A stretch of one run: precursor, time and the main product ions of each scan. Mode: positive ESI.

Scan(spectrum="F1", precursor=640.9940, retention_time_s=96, ms2=[(131.956, 107), (227.922, 147), (261.137, 116), (349.215, 129), (395.970, 125), (503.975, 134), (513.772, 205), (602.027, 187), (613.955, 170), (641.003, 999)])

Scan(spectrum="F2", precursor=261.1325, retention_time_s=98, ms2=[(146.966, 74), (158.003, 56), (187.041, 56), (189.016, 102), (212.947, 59), (245.084, 85), (247.159, 87), (251.072, 138), (259.110, 74), (261.133, 999)])

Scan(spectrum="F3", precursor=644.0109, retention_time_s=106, ms2=[(230.006, 25), (363.251, 27), (363.872, 61), (499.845, 28), (542.012, 31), (583.748, 34), (602.016, 84), (611.993, 27), (641.003, 116), (644.011, 999)])

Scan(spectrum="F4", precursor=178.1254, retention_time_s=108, ms2=[(83.086, 35), (91.057, 44), (97.103, 46), (102.949, 41), (119.049, 350), (121.036, 44), (153.011, 42), (158.961, 48), (167.978, 53), (178.123, 999)])

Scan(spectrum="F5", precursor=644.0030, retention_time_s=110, ms2=[(261.040, 34), (316.855, 25), (424.380, 38), (500.822, 40), (571.926, 25), (589.363, 27), (602.030, 31), (641.005, 102), (641.240, 25), (644.011, 999)])

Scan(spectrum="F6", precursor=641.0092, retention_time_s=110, ms2=[(226.945, 441), (284.831, 470), (334.861, 426), (446.917, 617), (460.945, 426), (517.999, 485), (578.804, 441), (599.409, 500), (602.034, 984), (641.010, 999)])

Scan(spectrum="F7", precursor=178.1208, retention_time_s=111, ms2=[(119.053, 107), (125.951, 35), (158.958, 52), (178.123, 999)])

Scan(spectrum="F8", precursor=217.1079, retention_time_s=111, ms2=[(123.083, 75), (155.979, 66), (183.121, 87), (186.999, 54), (217.104, 999)])

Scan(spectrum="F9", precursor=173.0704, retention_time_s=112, ms2=[(95.088, 224), (97.066, 286), (131.056, 337), (131.930, 163), (133.924, 204), (145.920, 245), (150.014, 999), (153.943, 163), (163.009, 306)])

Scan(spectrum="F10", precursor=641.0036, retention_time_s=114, ms2=[(200.896, 575), (268.925, 454), (330.987, 620), (362.265, 469), (395.965, 394), (460.943, 409), (480.867, 424), (494.882, 469), (597.024, 500), (641.001, 999)])

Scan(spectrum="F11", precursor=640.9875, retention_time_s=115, ms2=[(244.971, 711), (274.923, 755), (422.770, 732), (447.468, 666), (452.803, 688), (490.954, 644), (569.413, 888), (599.987, 644), (602.038, 999), (622.026, 711)])

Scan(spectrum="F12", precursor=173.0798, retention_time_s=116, ms2=[(84.962, 93), (102.967, 59), (119.063, 89), (128.111, 52), (132.006, 130), (143.994, 118), (150.003, 96), (150.971, 55), (162.053, 96), (173.079, 999)])

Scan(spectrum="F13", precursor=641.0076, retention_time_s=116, ms2=[(247.921, 483), (270.071, 500), (311.951, 450), (358.210, 450), (426.076, 483), (455.981, 450), (530.684, 466), (573.974, 466), (582.021, 533), (602.028, 999)])

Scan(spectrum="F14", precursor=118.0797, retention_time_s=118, ms2=[(102.053, 999)])

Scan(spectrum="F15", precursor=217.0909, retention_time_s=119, ms2=[(111.047, 384), (139.074, 282), (154.036, 343), (161.047, 313), (168.960, 333), (171.055, 343), (176.059, 373), (194.948, 999), (205.104, 313), (212.956, 464)])

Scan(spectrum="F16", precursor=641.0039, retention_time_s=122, ms2=[(249.932, 820), (255.086, 615), (261.077, 666), (309.964, 615), (397.980, 717), (467.874, 820), (481.052, 692), (518.004, 999), (538.008, 846), (567.319, 666)])

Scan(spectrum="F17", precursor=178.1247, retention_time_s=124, ms2=[(109.063, 49), (119.050, 439), (128.953, 71), (139.021, 46), (154.942, 69), (157.054, 86), (165.955, 58), (166.052, 58), (169.963, 69), (178.123, 999)])

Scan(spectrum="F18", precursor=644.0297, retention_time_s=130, ms2=[(164.086, 452), (182.033, 488), (232.926, 369), (377.249, 345), (463.006, 428), (484.000, 333), (562.005, 619), (598.349, 392), (602.012, 928), (640.994, 999)])

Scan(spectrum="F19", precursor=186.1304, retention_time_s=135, ms2=[(98.975, 112), (105.937, 184), (145.100, 220), (146.956, 158), (163.116, 999), (163.941, 289), (179.974, 108), (181.125, 401), (181.953, 394), (186.130, 197)])

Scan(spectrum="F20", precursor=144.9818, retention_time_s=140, ms2=[(84.965, 38), (97.991, 31), (98.984, 43), (117.069, 38), (118.964, 35), (121.965, 999), (122.021, 77), (131.961, 134), (132.967, 34), (144.983, 169)])

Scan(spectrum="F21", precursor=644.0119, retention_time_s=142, ms2=[(186.087, 62), (272.923, 62), (334.775, 55), (367.062, 55), (395.018, 57), (539.027, 72), (602.030, 111), (627.270, 66), (641.000, 302), (644.007, 999)])

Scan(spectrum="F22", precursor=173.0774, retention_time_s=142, ms2=[(84.959, 158), (85.050, 94), (95.017, 66), (113.057, 82), (116.028, 120), (139.020, 71), (149.940, 64), (156.148, 64), (160.072, 87), (173.077, 999)])

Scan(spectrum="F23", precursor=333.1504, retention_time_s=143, ms2=[(191.181, 59), (194.986, 63), (227.200, 110), (265.077, 81), (287.156, 66), (294.117, 64), (310.952, 63), (331.133, 57), (331.261, 64), (333.151, 999)])

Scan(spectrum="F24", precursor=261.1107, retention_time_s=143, ms2=[(107.084, 470), (125.098, 549), (151.074, 470), (171.018, 607), (172.996, 470), (176.980, 470), (200.099, 999), (214.116, 568), (235.069, 588), (255.916, 568)])

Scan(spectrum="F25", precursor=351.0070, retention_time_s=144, ms2=[(85.101, 71), (165.071, 83), (182.990, 81), (199.169, 78), (231.088, 87), (244.956, 74), (276.984, 74), (300.080, 78), (328.998, 85), (349.185, 999)])

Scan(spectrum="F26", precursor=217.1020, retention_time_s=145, ms2=[(125.095, 631), (133.926, 605), (133.940, 763), (143.013, 473), (150.951, 421), (157.032, 999), (161.981, 684), (166.950, 657), (172.984, 579)])

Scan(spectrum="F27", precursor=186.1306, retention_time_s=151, ms2=[(81.032, 199), (118.943, 107), (145.106, 90), (153.055, 98), (163.116, 999), (164.120, 103), (167.106, 271), (181.127, 326), (182.132, 121), (186.134, 330)])

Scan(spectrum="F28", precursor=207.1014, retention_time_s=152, ms2=[(102.972, 648), (119.084, 432), (128.063, 567), (130.032, 811), (140.953, 540), (182.124, 756), (187.085, 811), (189.117, 999), (197.974, 729)])

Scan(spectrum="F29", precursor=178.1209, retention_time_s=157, ms2=[(97.011, 93), (119.049, 190), (121.967, 116), (128.947, 87), (136.041, 96), (161.012, 132), (166.074, 96), (168.062, 100), (172.957, 112), (178.123, 999)])

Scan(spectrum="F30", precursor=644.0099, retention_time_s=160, ms2=[(171.117, 114), (184.103, 117), (244.935, 114), (355.065, 110), (364.895, 117), (403.082, 136), (536.056, 162), (602.021, 133), (641.010, 211), (644.014, 999)])

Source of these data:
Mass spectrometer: maXis
Study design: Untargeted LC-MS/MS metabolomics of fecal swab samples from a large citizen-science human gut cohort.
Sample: run type: blank
Title: AmericanGut3K dataset
